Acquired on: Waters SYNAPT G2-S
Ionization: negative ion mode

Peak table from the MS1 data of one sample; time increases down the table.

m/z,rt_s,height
525.156,352,1.7e3
463.162,352,1.1e3
358.133,352,1.1e3
215.002,352,9.5e2
555.118,352,7.7e2
425.216,352,7.5e2
801.337,352,6.7e2
547.016,352,5.7e2
162.023,352,5.5e2
218.979,352,4.4e2
1039.391,352,4.4e2
637.178,352,4.0e2
409.151,352,3.8e2
525.035,353,4.3e3
503.084,353,1.5e3
211.098,353,1.0e3
725.351,353,9.4e2
417.213,353,9.4e2
227.128,353,8.4e2
387.128,353,7.4e2
333.154,353,6.5e2
621.110,353,6.3e2
475.089,353,4.6e2
325.091,353,3.5e2
317.197,353,3.5e2
401.219,353,2.8e2
445.244,354,3.8e3
284.150,354,3.0e3
407.174,354,2.1e3
389.181,354,1.6e3
445.208,354,1.4e3
359.021,354,1.4e3
287.107,354,1.3e3
265.144,354,9.9e2
449.109,354,7.7e2
397.187,354,6.9e2
357.155,354,4.6e2
287.023,354,3.2e2
243.123,354,3.0e2
379.177,354,2.6e2
320.151,355,4.9e3
473.109,355,4.5e3
211.043,355,3.9e3
269.045,355,2.3e3
427.162,355,2.3e3
268.038,355,2.1e3
461.170,355,1.9e3
242.140,355,1.9e3
373.187,355,1.9e3
636.178,355,9.1e2
281.103,355,8.8e2
225.113,355,8.0e2
397.149,355,5.4e2
240.043,355,5.2e2
244.998,355,5.1e2
321.044,355,4.2e2
399.166,355,3.9e2
149.061,355,2.6e2
303.217,356,2.9e3
453.176,356,2.1e3
797.147,356,1.5e3
591.228,356,1.2e3
559.114,356,6.4e2
362.165,356,6.4e2
345.156,356,5.6e2
135.044,356,3.9e2
442.182,356,3.1e2
113.024,358,3.8e3
291.145,358,2.6e3
361.141,358,1.8e3
299.055,358,1.5e3
359.171,358,1.1e3
183.102,358,9.6e2
359.134,358,7.8e2
137.096,358,7.3e2
240.124,358,7.1e2
654.300,358,5.8e2
511.054,358,3.9e2
486.180,358,3.6e2
510.238,358,3.4e2
163.040,358,3.3e2
611.096,358,3.0e2
589.114,359,5.0e3
155.107,359,2.6e3
481.163,359,2.5e3
267.124,359,1.9e3
582.282,359,8.5e2
403.161,359,7.1e2
229.145,359,6.2e2
212.047,359,4.9e2
363.182,359,3.7e2
545.044,359,3.5e2
404.175,360,1.6e3
416.195,360,1.6e3
797.159,360,1.6e3
285.171,360,1.5e3
455.191,360,1.5e3
401.182,360,1.2e3
409.186,360,1.2e3
292.155,360,9.6e2
495.224,360,9.4e2
509.040,360,8.8e2
288.127,360,8.4e2
232.995,360,8.3e2
267.160,360,7.6e2
297.135,360,7.6e2
607.128,360,6.2e2
427.198,360,6.1e2
332.152,360,5.7e2
292.122,360,4.8e2
297.171,360,4.7e2
405.211,360,4.0e2
443.229,360,3.2e2
463.125,361,4.7e3
198.113,361,4.4e3
415.198,361,3.8e3
200.130,361,2.6e3
268.156,361,1.6e3
230.141,361,1.5e3
229.017,361,1.5e3
413.181,361,1.4e3
217.017,361,1.3e3
284.150,361,1.1e3
245.139,361,1.1e3
477.104,361,1.1e3
269.139,361,1.0e3
391.152,361,8.1e2
461.109,361,8.0e2
535.053,361,6.9e2
411.165,361,5.3e2
261.008,361,4.5e2
379.035,361,3.7e2
281.140,362,2.9e3
364.997,362,2.6e3
445.244,362,2.3e3
553.103,362,1.8e3
411.202,362,1.6e3
432.228,362,1.6e3
285.040,362,1.5e3
367.175,362,1.0e3
255.160,362,9.8e2
199.098,362,7.8e2
232.976,362,7.7e2
541.031,362,7.6e2
343.213,362,7.5e2
313.166,362,6.7e2
379.175,362,6.3e2
573.129,362,4.6e2
431.229,363,3.2e3
385.187,363,1.5e3
375.203,363,1.3e3
459.226,363,1.1e3
282.142,363,1.0e3
332.118,363,9.2e2
421.152,363,4.9e2
362.146,363,4.1e2
275.006,363,3.9e2
295.155,363,3.9e2
387.166,364,4.6e3
475.089,364,1.9e3
457.207,364,1.3e3
270.172,364,8.0e2
475.125,365,4.2e3
507.152,365,2.0e3
435.040,365,7.0e2
434.786,365,6.4e2
213.113,366,3.0e3
439.009,366,1.9e3
689.896,366,1.0e3
690.303,366,1.0e3
438.731,366,8.2e2
689.841,366,6.9e2
690.275,366,6.9e2
438.123,366,5.4e2
439.353,366,5.2e2
563.271,367,3.7e3
439.039,367,1.5e3
438.822,367,1.4e3
438.633,367,1.3e3
439.247,367,1.3e3
438.937,367,1.2e3
438.863,367,1.2e3
438.655,367,8.4e2
437.907,367,8.1e2
909.653,367,7.4e2
689.982,367,5.9e2
690.145,367,5.9e2
438.046,367,5.5e2
434.702,367,4.7e2
438.535,367,4.4e2
435.187,367,4.1e2
909.979,367,3.7e2
437.967,368,1.3e3
439.188,368,1.1e3
438.882,368,9.7e2
439.224,368,9.7e2
438.526,368,8.8e2
437.750,368,8.4e2
438.687,368,8.3e2
909.363,368,7.4e2
909.167,368,6.7e2
910.004,368,6.4e2
909.595,368,6.1e2
909.283,368,6.0e2
909.854,368,5.6e2
909.389,368,5.6e2
690.715,368,3.9e2
439.180,370,1.5e3
437.823,370,1.3e3
438.924,370,1.1e3
438.952,370,9.9e2
437.977,370,9.1e2
690.251,370,9.0e2
439.210,370,7.7e2
909.236,370,6.5e2
438.110,370,5.7e2
909.959,370,5.1e2
181.922,370,4.9e2
690.681,370,4.8e2
689.282,370,4.4e2
439.115,371,1.3e3
438.094,371,5.3e2
438.068,371,4.9e2
910.055,371,4.5e2
119.050,371,3.6e2
381.159,372,3.6e3
698.308,372,1.9e3
690.813,372,7.9e2
201.113,373,3.6e3
431.229,373,3.3e3
489.104,373,1.4e3
407.009,373,6.4e2
387.167,374,3.0e3
419.229,374,2.8e3
218.997,374,7.1e2
386.164,374,6.2e2
253.050,375,3.0e3
401.181,375,2.4e3
411.201,375,2.3e3
348.148,375,1.9e3
162.023,375,1.3e3
495.223,375,1.1e3
285.080,375,7.5e2
475.124,376,2.3e3
255.160,376,1.6e3
367.049,376,9.6e2
229.145,376,8.3e2
554.108,376,5.6e2
514.071,376,5.0e2
617.285,376,4.7e2
364.997,376,3.6e2
349.002,377,4.5e3
371.133,377,3.6e3
285.134,377,2.3e3
413.181,377,1.5e3
399.167,377,1.3e3
284.149,377,7.9e2
204.981,377,7.6e2
507.220,377,4.0e2
113.024,378,3.6e3
337.131,378,3.3e3
423.128,378,1.8e3
217.017,378,1.2e3
417.214,378,1.1e3
425.181,378,9.7e2
427.161,378,9.7e2
429.212,378,9.6e2
232.976,378,7.9e2
266.141,378,5.6e2
354.137,378,4.6e2
285.170,378,3.8e2
493.048,378,3.6e2
212.129,379,5.2e3
473.072,379,4.1e3
375.202,379,3.3e3
271.155,379,2.1e3
196.097,379,2.0e3
385.187,379,1.8e3
214.144,379,1.5e3
563.271,379,8.4e2
349.134,379,6.1e2
361.187,379,5.5e2
426.164,379,4.3e2
251.095,379,3.0e2
200.129,380,5.0e3
282.135,380,3.6e3
329.160,380,2.4e3
285.077,380,2.0e3
297.171,380,1.8e3
433.208,380,6.4e2
341.124,380,5.0e2
311.150,380,4.3e2
558.137,380,3.9e2
395.043,380,3.9e2
1033.209,380,3.6e2
287.188,380,3.4e2
175.025,382,4.2e3
375.156,382,3.3e3
334.166,382,3.1e3
193.035,382,1.7e3
155.107,382,1.6e3
455.193,382,1.1e3
352.122,382,1.0e3
240.124,382,9.3e2
407.132,382,7.9e2
351.182,382,7.9e2
274.111,382,6.0e2
425.217,382,5.4e2
343.214,382,4.0e2
392.993,382,3.8e2
304.122,383,3.8e3
525.233,383,2.8e3
429.177,383,2.2e3
267.123,383,1.8e3
215.128,383,1.8e3
351.017,383,1.6e3
399.202,383,1.0e3
459.224,383,9.6e2
128.035,383,6.0e2
299.186,383,5.8e2
341.197,383,3.8e2
483.185,384,4.3e3
292.122,384,2.3e3
249.116,384,2.2e3
457.209,384,2.0e3
389.181,384,1.4e3
163.039,384,1.3e3
235.134,384,9.3e2
263.128,384,7.7e2
329.118,384,6.5e2
389.218,384,5.7e2
316.122,384,4.9e2
179.056,384,4.9e2
354.192,384,4.5e2
526.034,384,3.3e2
348.149,385,2.7e3
270.172,385,2.2e3
356.154,385,1.7e3
367.176,385,1.3e3
346.132,385,8.0e2
367.013,385,5.9e2
394.068,385,4.9e2
378.161,385,4.4e2
321.010,385,3.8e2
299.151,385,2.6e2
161.100,386,5.1e3
349.166,386,1.3e3
225.113,386,7.0e2
119.049,386,6.6e2
257.140,386,4.6e2
391.198,386,4.6e2
283.062,387,4.6e3
212.129,387,4.4e3
781.145,387,3.3e3
257.082,387,2.9e3
364.180,387,2.0e3
515.157,387,1.8e3
297.041,387,1.3e3
258.171,387,8.8e2
527.084,387,4.9e2
181.123,387,4.9e2
365.161,387,3.9e2
479.196,387,3.1e2
413.218,388,4.8e3
229.044,388,1.8e3
313.166,388,6.1e2
309.136,388,6.0e2
363.019,388,3.8e2
526.038,388,3.1e2
719.314,389,3.8e3
280.119,389,8.6e2
465.216,389,4.0e2
321.715,389,3.9e2
412.206,389,3.9e2
453.213,389,2.9e2
343.026,390,3.6e3
512.269,390,2.3e3
393.065,390,2.1e3
495.225,390,1.8e3
255.160,390,1.5e3
121.029,390,1.2e3
565.222,390,9.7e2
691.188,390,9.5e2
389.031,390,7.5e2
674.137,390,7.1e2
359.000,390,7.1e2
404.997,390,6.8e2
362.165,390,6.5e2
470.186,390,5.8e2
315.180,390,4.7e2
321.734,390,4.3e2
321.742,390,4.1e2
419.012,390,4.0e2
321.756,390,3.9e2
321.487,390,2.9e2
665.078,391,3.9e3
427.198,391,3.3e3
358.133,391,2.4e3
643.096,391,2.2e3
660.123,391,2.0e3
